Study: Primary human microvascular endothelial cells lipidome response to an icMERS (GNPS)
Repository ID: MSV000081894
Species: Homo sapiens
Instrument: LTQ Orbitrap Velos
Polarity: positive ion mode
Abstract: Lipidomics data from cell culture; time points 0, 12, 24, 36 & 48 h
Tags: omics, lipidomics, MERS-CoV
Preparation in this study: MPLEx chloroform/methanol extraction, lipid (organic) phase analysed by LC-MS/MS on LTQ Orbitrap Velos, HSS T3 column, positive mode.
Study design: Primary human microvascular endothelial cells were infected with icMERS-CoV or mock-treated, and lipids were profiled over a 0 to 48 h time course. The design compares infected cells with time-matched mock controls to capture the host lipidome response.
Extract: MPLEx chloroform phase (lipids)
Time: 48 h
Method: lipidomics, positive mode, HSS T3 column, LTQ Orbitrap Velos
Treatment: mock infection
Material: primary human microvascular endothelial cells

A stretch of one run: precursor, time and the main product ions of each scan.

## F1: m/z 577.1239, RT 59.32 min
221.0846 : 39
281.0404 : 18
299.0689 : 6
355.0688 : 46
415.0574 : 22
447.3195 : 12
448.4948 : 7
489.0131 : 15
516.5773 : 6
517.6300 : 6
521.6136 : 6
530.7171 : 7
531.7276 : 6
540.7158 : 6
541.6715 : 10
558.5890 : 73
559.6168 : 100
560.5846 : 9

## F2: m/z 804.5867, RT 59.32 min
91.0538 : 9
93.0694 : 10
95.0850 : 11
105.0695 : 7
107.0852 : 7
119.0853 : 9
121.1008 : 9
131.0854 : 8
133.1009 : 7
135.1166 : 6
145.1009 : 6
184.0731 : 11
320.3306 : 13
387.2884 : 100
389.3042 : 9
390.2757 : 10
415.3197 : 27
418.3070 : 22

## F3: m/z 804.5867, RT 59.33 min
387.3191 : 32
390.3169 : 41
415.3952 : 15
416.3845 : 9
418.3482 : 100
444.4020 : 13
619.6608 : 7
663.6942 : 10
786.6877 : 23

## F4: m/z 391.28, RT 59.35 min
71.0864 : 12
113.0938 : 33
148.9951 : 100
167.0082 : 20
261.2100 : 10
279.1091 : 94
294.3229 : 94
373.3452 : 8

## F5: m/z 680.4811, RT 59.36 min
622.7245 : 4
623.5469 : 21
624.5242 : 74
645.6957 : 10
662.7171 : 49
663.5618 : 100

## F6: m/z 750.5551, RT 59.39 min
184.1493 : 6
199.2367 : 6
361.3731 : 7
364.2681 : 34
387.3311 : 15
390.3301 : 46
565.8135 : 8
607.7330 : 67
608.7656 : 35
609.7160 : 100
663.5860 : 60
664.5546 : 31
685.6700 : 6
704.5488 : 7
707.6713 : 37
714.6100 : 7
732.8154 : 21
733.8465 : 11

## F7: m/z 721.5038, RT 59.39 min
113.9201 : 7
184.0730 : 100
184.1896 : 8
185.0764 : 18
186.0759 : 8
276.7552 : 6
311.0104 : 6
311.3170 : 6
347.0037 : 6
395.4886 : 7
517.1070 : 6
561.4578 : 7
581.5399 : 15
581.7279 : 7
607.3893 : 13

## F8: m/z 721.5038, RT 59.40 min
184.1023 : 26
185.1581 : 7
579.6748 : 11
580.6085 : 28
581.6124 : 100
663.4481 : 76
704.8970 : 7

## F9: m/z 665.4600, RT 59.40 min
440.2056 : 10
441.2092 : 10
495.2643 : 13
496.2682 : 72
497.2708 : 100
551.3265 : 4
552.3307 : 41
553.3338 : 92
608.3917 : 7
609.3964 : 31

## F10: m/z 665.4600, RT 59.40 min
552.4388 : 6
553.3487 : 12
608.5910 : 34
609.4070 : 100

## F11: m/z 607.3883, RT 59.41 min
383.1398 : 7
439.2021 : 41
495.2643 : 100
551.3275 : 15

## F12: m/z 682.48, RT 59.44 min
298.2352 : 5
326.3234 : 4
437.6831 : 5
513.6799 : 6
538.7266 : 4
626.6801 : 7
647.5699 : 12
650.4360 : 12
664.8441 : 47
665.5285 : 100
673.6776 : 8

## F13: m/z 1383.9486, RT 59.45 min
587.8447 : 7
672.7701 : 9
741.6083 : 11
745.6779 : 6
773.6921 : 11
788.8667 : 40
789.7350 : 10
810.6934 : 10
814.7142 : 36
815.7921 : 100
816.8657 : 12
817.8394 : 23
1127.2979 : 18
1171.4133 : 9
1183.7122 : 4
1305.6163 : 7

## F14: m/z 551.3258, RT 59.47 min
383.1399 : 11
439.2022 : 53
495.2646 : 100
551.3281 : 7

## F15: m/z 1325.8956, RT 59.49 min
439.2688 : 6
495.3076 : 23
551.4052 : 23
607.4397 : 32
663.5101 : 100

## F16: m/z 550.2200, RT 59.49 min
147.0654 : 9
149.0447 : 24
207.0321 : 10
221.0841 : 100
225.0427 : 28
239.0946 : 29
264.2679 : 6
265.2714 : 7
281.0507 : 21
295.1026 : 36
299.0615 : 15
355.0696 : 10
369.1213 : 26

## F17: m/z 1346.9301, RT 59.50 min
627.7057 : 5
638.9113 : 5
639.7941 : 15
656.8325 : 18
657.8710 : 35
762.9664 : 8
789.9200 : 5
818.8564 : 7
819.9736 : 6
980.9527 : 13
981.9332 : 58
1143.0283 : 11
1143.9891 : 100
1145.0328 : 4
1184.6560 : 5
1329.2672 : 7

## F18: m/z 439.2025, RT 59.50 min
327.0779 : 100
328.0814 : 15
383.1404 : 82
384.1440 : 15
439.2032 : 25

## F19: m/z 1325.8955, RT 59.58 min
439.2659 : 5
440.1888 : 6
495.2593 : 20
496.3410 : 19
497.3364 : 7
551.3414 : 22
552.4124 : 23
553.3438 : 9
607.3923 : 18
608.4041 : 35
609.4390 : 14
663.4901 : 58
664.4778 : 100
665.4498 : 52

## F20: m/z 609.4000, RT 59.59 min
355.0689 : 18
440.2054 : 7
441.2077 : 9
495.2600 : 7
496.2687 : 47
497.2707 : 100
552.3303 : 14
553.3338 : 78
609.3952 : 15

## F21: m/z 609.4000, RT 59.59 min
221.0793 : 4
281.0492 : 5
355.0695 : 100
371.1026 : 5
552.4018 : 12
553.3615 : 51
577.0823 : 5

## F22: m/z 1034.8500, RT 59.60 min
370.3894 : 99
371.4319 : 100
372.4169 : 33

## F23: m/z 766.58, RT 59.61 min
102.1273 : 17
103.1305 : 4
184.0730 : 12
280.2992 : 4
361.2727 : 10
378.2760 : 17
389.3043 : 100

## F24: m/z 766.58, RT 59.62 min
361.3197 : 5
378.2976 : 100
389.3405 : 38
406.3692 : 21
625.6098 : 7
748.6895 : 18

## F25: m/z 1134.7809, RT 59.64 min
630.6309 : 56
648.6873 : 13
792.8054 : 7
954.7914 : 17
972.6422 : 19
1116.8276 : 100

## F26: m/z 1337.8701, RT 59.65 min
310.3342 : 14
602.4975 : 54
630.8668 : 40
686.3716 : 17
710.1072 : 30
772.6305 : 12
793.5393 : 37
809.5264 : 21
970.9548 : 29
971.8154 : 53
1078.1118 : 39
1135.1853 : 48
1177.4933 : 16
1219.9734 : 31
1262.8580 : 19
1292.0352 : 35
1319.8042 : 100
1320.5563 : 35

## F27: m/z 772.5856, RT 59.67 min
95.0850 : 16
97.1006 : 9
107.0851 : 4
109.1008 : 12
111.1164 : 4
121.1008 : 9
123.1166 : 6
124.9995 : 7
135.1166 : 11
149.1320 : 5
184.0730 : 100
265.2517 : 5
293.2833 : 4
308.2942 : 6
336.3252 : 4
631.5642 : 21

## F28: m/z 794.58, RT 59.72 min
132.1379 : 35
164.0080 : 7
184.0728 : 100
631.5643 : 4
653.5468 : 30

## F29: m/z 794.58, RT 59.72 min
184.0309 : 22
404.2613 : 5
405.2914 : 7
613.7139 : 5
652.7831 : 5
653.6017 : 100
734.5619 : 5
735.5825 : 5
751.5793 : 18

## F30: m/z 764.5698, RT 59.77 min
184.0502 : 100
185.1383 : 34
264.3083 : 9
361.3033 : 5
404.3342 : 12
579.5478 : 84
584.6429 : 16
623.7233 : 7
663.6038 : 14
746.7100 : 8
